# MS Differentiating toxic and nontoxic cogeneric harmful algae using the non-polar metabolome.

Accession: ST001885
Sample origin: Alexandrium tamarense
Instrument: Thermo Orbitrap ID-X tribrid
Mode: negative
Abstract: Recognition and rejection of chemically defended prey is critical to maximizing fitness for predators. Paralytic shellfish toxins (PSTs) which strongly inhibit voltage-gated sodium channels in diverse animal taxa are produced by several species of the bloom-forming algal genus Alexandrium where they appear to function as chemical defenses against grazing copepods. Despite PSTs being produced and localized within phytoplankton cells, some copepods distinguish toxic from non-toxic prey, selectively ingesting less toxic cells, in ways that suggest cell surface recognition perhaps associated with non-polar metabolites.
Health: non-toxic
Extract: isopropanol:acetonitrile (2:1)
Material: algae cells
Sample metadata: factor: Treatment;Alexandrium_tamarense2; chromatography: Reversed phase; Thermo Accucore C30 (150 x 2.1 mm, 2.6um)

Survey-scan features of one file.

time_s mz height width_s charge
193 997.594 1.7e5 3 1
193 931.688 3.6e5 8 -
193 772.558 1.9e5 5 1
193 816.481 1.2e5 3 -
194 856.555 1.3e5 2 -
194 1065.271 1.3e5 3 -
194 837.516 6.2e5 4 1
194 984.582 4.9e5 4 1
194 906.567 3.6e5 3 1
194 1915.199 3.6e5 4 1
195 931.564 3.4e5 3 1
195 828.548 2.3e5 3 -
195 731.558 2.0e5 4 1
195 857.565 1.5e5 3 -
196 637.577 2.0e5 12 1
196 740.532 1.7e5 6 1
196 751.467 1.5e5 3 -
196 791.487 6.4e5 5 1
196 523.474 5.0e5 11 -
196 818.496 2.4e5 3 1
196 493.463 1.8e5 9 -
196 576.507 1.7e5 3 -
196 765.625 1.4e5 13 -
196 581.397 1.3e5 3 -
196 1034.525 1.3e5 4 1
197 839.498 5.5e5 6 1
197 575.504 2.0e5 6 -
197 737.630 1.2e5 11 -
198 691.455 6.0e5 4 1
198 1639.093 5.0e5 4 1
198 673.468 4.9e5 4 1
198 753.471 4.7e5 7 1
198 743.511 4.2e5 5 1
198 649.468 2.7e5 7 1
198 687.480 2.6e5 5 -
198 772.490 2.1e5 5 -
198 830.496 1.3e5 3 -
198 1422.993 4.9e5 4 1
198 806.535 2.1e5 7 1
198 790.548 1.2e5 5 -
199 718.511 7.5e5 5 1
199 716.532 6.8e5 4 1
199 652.560 2.1e5 14 -
199 932.692 1.8e5 9 -
199 688.461 1.8e5 4 -
199 737.594 1.6e5 8 -
199 777.625 1.2e5 14 -
199 884.551 6.4e5 6 1
199 694.437 5.5e5 3 -
199 985.519 5.4e5 6 1
199 779.487 4.7e5 5 1
199 679.588 3.6e5 8 1
199 691.479 3.4e5 10 1
199 831.538 3.3e5 5 1
199 495.443 2.9e5 6 1
199 423.384 2.5e5 5 1
199 935.514 2.5e5 6 1
199 760.558 2.4e5 4 1
199 665.572 2.2e5 13 -
199 551.506 2.1e5 12 -
199 729.471 1.9e5 3 -
199 293.176 1.9e5 6 -
199 639.557 1.8e5 12 -
199 664.516 1.8e5 3 -
199 833.554 1.8e5 6 1
199 663.593 1.6e5 12 -
199 745.467 1.6e5 5 -
199 705.472 1.5e5 6 1
199 735.615 1.4e5 19 1
199 757.312 1.3e5 4 -
199 807.462 1.3e5 4 -
199 591.463 1.3e5 3 -
199 532.366 1.3e5 4 -
199 934.627 1.2e5 4 -
199 692.592 1.2e5 17 -
199 641.398 1.2e5 3 -
200 493.427 7.7e5 4 -
200 607.530 5.5e5 8 1
200 789.495 4.2e5 5 1
200 723.484 3.3e5 4 1
200 667.552 2.5e5 11 -
200 1257.856 2.3e5 3 1
200 605.551 2.2e5 9 1
200 1001.514 2.1e5 6 1
200 551.469 2.0e5 11 -
200 663.557 2.0e5 8 -
200 676.487 1.9e5 14 -
200 684.484 1.7e5 3 -
200 727.515 1.6e5 6 -
200 999.534 1.6e5 4 1
200 709.599 1.6e5 10 1
200 741.471 1.5e5 4 -
200 633.546 1.5e5 13 -
200 853.578 1.5e5 3 1
200 605.515 1.5e5 8 1
200 715.478 1.4e5 6 -
200 355.321 1.4e5 4 -
200 721.635 1.3e5 16 -
200 563.504 3.9e5 8 1
200 637.541 3.2e5 12 1
200 707.583 2.2e5 14 -
200 749.630 1.3e5 13 -
201 821.553 6.1e5 4 1
201 653.572 2.4e5 7 1
201 535.474 2.1e5 13 1
201 1007.595 2.0e5 3 -
201 710.558 1.9e5 4 -
201 714.471 1.9e5 3 -
201 911.514 1.9e5 3 1
201 623.562 1.6e5 10 -
201 523.438 1.4e5 9 1
201 1307.701 1.3e5 4 1
201 699.484 1.2e5 14 -
201 815.499 6.7e5 4 1
201 955.564 5.4e5 4 1
201 890.600 1.9e5 4 1
201 721.599 1.6e5 12 1
201 1445.754 1.2e5 7 -
202 819.538 5.3e5 4 1
202 755.487 1.5e5 5 -
202 625.422 1.4e5 4 -
202 643.479 2.0e5 7 -
202 591.535 1.8e5 5 1
202 1095.633 1.6e5 4 1
203 984.839 3.6e5 3 1
203 855.488 2.6e5 3 1
203 981.580 2.4e5 6 -
203 259.002 1.5e5 12 -
203 621.437 1.4e5 10 -
203 858.574 1.4e5 4 -
204 817.511 2.9e5 4 -
204 828.789 1.7e5 3 1
204 993.664 1.6e5 4 1
204 693.495 1.6e5 5 1
204 509.395 1.5e5 4 -
204 341.004 1.4e5 11 -
204 1183.909 1.3e5 3 -
204 676.448 1.2e5 4 -
204 555.383 6.2e5 4 1
204 652.479 4.7e5 4 1
204 686.477 4.0e5 4 -
204 842.579 3.7e5 6 1
204 725.500 2.9e5 12 1
204 693.604 2.6e5 8 -
204 458.397 2.0e5 3 -
204 159.975 2.0e5 5 -
204 827.786 1.7e5 3 -
204 425.400 1.3e5 5 -
204 871.519 1.2e5 4 -
205 621.546 5.2e5 12 -
205 949.535 4.6e5 3 1
205 791.543 2.8e5 3 1
205 619.530 2.6e5 7 1
205 437.400 2.6e5 7 -
205 982.583 1.9e5 6 -
205 609.473 1.9e5 9 -
205 468.415 1.8e5 8 -
205 689.464 1.7e5 11 1
205 505.464 1.6e5 6 -
205 589.520 1.4e5 6 -
205 623.452 1.4e5 3 -
205 792.563 1.3e5 4 -
205 595.530 7.8e5 8 1
205 861.585 5.6e5 4 1
205 1010.854 3.5e5 3 1
205 878.600 3.2e5 4 1
205 683.420 2.4e5 3 -
205 805.559 1.7e5 4 1
206 680.430 5.8e5 4 1
206 744.482 3.5e5 4 1
206 818.579 7.2e5 4 1
206 664.516 4.6e5 4 1
206 675.484 3.9e5 12 -
206 602.446 3.7e5 3 1
206 509.495 3.1e5 6 1
206 933.502 3.0e5 3 1
206 634.424 1.7e5 4 1
206 627.484 1.6e5 4 1
206 533.389 1.4e5 4 -
206 672.488 1.4e5 4 -
206 170.833 1.2e5 2 -
207 743.487 4.3e5 4 -
207 813.516 3.7e5 6 1
207 591.478 3.2e5 4 1
207 868.595 2.8e5 4 1
207 792.527 2.3e5 3 1
207 769.562 2.1e5 3 -
207 525.454 1.6e5 8 -
207 677.500 1.4e5 6 -
207 583.413 1.3e5 5 -
207 197.808 1.2e5 3 -
207 888.570 1.2e5 4 -
207 493.427 7.2e5 4 1
207 869.542 6.2e5 4 1
207 697.449 4.8e5 3 1
207 1632.005 4.8e5 4 1
207 609.546 4.6e5 4 1
207 649.577 2.9e5 3 1
207 628.461 2.5e5 7 -
207 622.549 2.3e5 13 -
207 696.453 1.7e5 3 -
207 647.453 1.6e5 6 -
207 1079.287 1.2e5 3 -
208 1015.530 4.3e5 4 1
208 771.483 2.0e5 4 1
208 661.577 1.5e5 8 -
208 653.442 1.3e5 6 -
208 499.380 1.2e5 3 -
209 833.471 7.7e5 7 1
209 640.461 3.3e5 7 -
209 686.500 3.1e5 4 1
209 173.436 2.3e5 9 -
209 1614.028 2.0e5 3 1
209 759.491 1.5e5 4 -
209 771.546 1.5e5 5 -
209 889.616 1.2e5 2 -
209 865.409 1.2e5 4 -
209 721.449 4.2e5 5 1
209 682.526 1.9e5 3 -
209 650.500 1.8e5 4 -
209 1600.046 1.8e5 4 1
209 805.503 1.4e5 4 1
209 629.465 1.3e5 6 -
209 648.484 1.2e5 4 -
210 769.484 7.3e5 5 1
210 673.468 5.0e5 4 1
210 1145.682 3.7e5 4 1
210 1553.956 2.3e5 4 1
210 720.453 1.3e5 4 -
210 809.490 1.2e5 4 -
210 730.475 5.0e5 4 1
210 225.008 1.5e5 4 -
210 763.466 1.3e5 3 -
210 869.557 1.3e5 6 -
211 999.498 2.1e5 3 1
211 1632.071 1.8e5 4 1
211 743.511 6.7e5 4 1
211 1366.976 6.6e5 3 1
211 849.585 4.1e5 4 1
211 891.530 1.8e5 3 1
211 1595.090 1.6e5 2 1
211 809.509 1.5e5 3 -
211 1540.013 1.3e5 2 1
212 705.471 5.8e5 4 1
212 1386.982 2.9e5 3 1
212 877.580 2.1e5 4 1
212 1557.990 2.1e5 3 1
212 763.501 1.5e5 3 -
212 231.932 1.4e5 3 -
212 1552.068 1.4e5 2 -
212 794.506 6.2e5 4 -
212 620.489 2.2e5 9 1
212 656.466 1.7e5 2 -
213 794.542 1.9e5 5 1
213 1495.060 1.8e5 3 1
214 1625.101 2.9e5 3 1
214 869.542 5.1e5 4 1
214 1981.265 1.3e5 4 1
215 1634.191 4.9e5 3 1
215 732.490 3.1e5 2 1
215 972.604 2.6e5 6 1
215 1504.150 2.4e5 3 1
215 766.524 1.4e5 5 1
215 951.235 7.0e5 4 1
215 983.595 4.9e5 4 -
215 842.561 2.3e5 6 1
215 1764.234 2.1e5 3 1
215 894.587 1.9e5 4 1
215 764.545 1.3e5 4 -
216 654.477 1.3e5 10 -
216 1678.198 1.2e5 3 1
217 653.442 4.1e5 4 1
217 699.484 1.5e5 8 -
217 669.494 1.4e5 5 -
217 841.511 1.2e5 3 -
217 829.548 1.6e5 3 -
217 1003.564 1.3e5 3 1
218 697.449 5.4e5 4 1
218 837.498 3.6e5 3 1
218 696.453 1.5e5 3 -
218 729.522 1.4e5 13 -
218 391.001 1.2e5 12 -
219 523.511 3.9e5 5 1
219 659.445 3.6e5 4 1
219 804.584 2.9e5 4 1
219 792.540 1.8e5 4 -
219 789.529 1.7e5 5 1
219 231.932 1.5e5 8 -
219 633.429 7.5e5 6 1
219 577.520 6.2e5 8 1
219 662.500 4.3e5 3 1
219 591.535 4.3e5 6 1
219 696.542 2.9e5 4 1
219 732.482 2.7e5 6 -
219 623.562 2.7e5 10 1
219 786.529 2.7e5 5 -
219 905.544 2.7e5 4 1
219 999.498 2.6e5 3 1
219 660.461 2.5e5 4 -
219 551.469 2.4e5 11 1
219 719.510 2.2e5 3 -
219 610.549 2.2e5 11 -
219 665.572 2.0e5 10 -
219 581.551 2.0e5 6 -
219 735.614 2.0e5 11 -
219 653.500 2.0e5 7 -
219 759.482 1.9e5 4 -
219 345.104 1.8e5 11 -
219 565.483 1.7e5 11 -
219 468.415 1.6e5 11 -
219 707.583 1.6e5 11 -
219 807.672 1.4e5 10 -
219 751.609 1.3e5 11 -
219 650.617 1.2e5 9 -
219 553.483 1.2e5 11 -
220 722.468 7.5e5 4 -
220 917.546 5.0e5 5 1
220 1017.577 4.1e5 4 1
220 864.546 3.3e5 5 -
220 861.546 2.7e5 4 1
220 293.176 2.7e5 10 -
220 997.519 2.4e5 4 1
220 593.515 2.2e5 10 -
220 621.521 1.9e5 8 -
220 581.515 1.6e5 9 -
220 433.263 1.5e5 3 -
220 509.495 1.5e5 7 -
220 619.530 1.4e5 9 -
220 751.646 1.4e5 11 -
220 609.509 1.4e5 12 -
220 547.438 1.3e5 3 -
220 567.499 1.2e5 9 -
220 669.429 1.2e5 3 -
220 727.515 7.7e5 13 1
220 849.585 2.9e5 6 1
220 1259.702 2.8e5 6 1
220 933.567 2.6e5 5 1
220 721.599 2.1e5 10 -
220 539.469 1.8e5 10 -
220 661.577 1.8e5 11 -
220 535.474 1.7e5 12 -
220 440.419 1.6e5 10 -
220 595.494 1.5e5 8 -
220 618.473 1.3e5 6 -
220 664.596 1.2e5 11 -
221 867.530 7.5e5 6 1
221 647.453 6.4e5 6 1
221 579.535 5.5e5 9 1
221 595.530 5.3e5 10 1
221 609.546 4.5e5 11 -
221 712.516 3.9e5 4 1
221 607.530 3.8e5 9 1
221 693.604 3.6e5 11 1
221 425.400 3.1e5 11 -
221 637.541 2.6e5 6 1
221 643.494 2.5e5 4 1
221 707.619 2.5e5 9 -
221 691.458 2.3e5 3 -
221 1337.918 2.3e5 4 1
221 677.572 2.3e5 10 -
221 725.500 2.0e5 5 1
221 853.563 1.9e5 10 1
221 680.591 1.7e5 12 -
221 733.635 1.6e5 11 1
221 822.561 1.6e5 9 -
221 910.536 1.5e5 4 1
221 467.422 1.5e5 3 -
221 765.625 1.5e5 11 -
221 693.567 1.5e5 9 1
221 735.651 1.4e5 10 -
221 652.560 1.3e5 10 -
221 675.593 1.3e5 9 -
221 591.499 1.2e5 8 -
221 636.565 6.3e5 9 1
221 1361.918 5.8e5 4 1
221 847.569 4.6e5 5 1
221 897.589 3.5e5 4 1
221 1093.302 3.1e5 4 1
221 735.465 2.5e5 4 1
221 455.422 2.1e5 2 -
221 482.430 1.6e5 9 -
221 623.526 1.5e5 9 -
221 1045.577 1.4e5 3 -
221 753.471 1.3e5 5 -
221 647.562 1.3e5 11 1
221 383.353 1.3e5 6 -
222 770.498 6.5e5 4 1
222 758.498 3.6e5 4 1
222 411.221 3.1e5 4 -
222 913.498 1.9e5 3 1
222 675.484 1.9e5 8 1
222 522.462 1.8e5 7 -
222 159.975 1.7e5 7 -
222 465.432 1.7e5 9 -
222 663.557 1.2e5 11 -
222 791.641 1.2e5 10 -
222 879.595 7.9e5 5 1
222 845.542 7.2e5 4 1
222 823.569 6.8e5 6 1
222 720.448 2.5e5 3 1
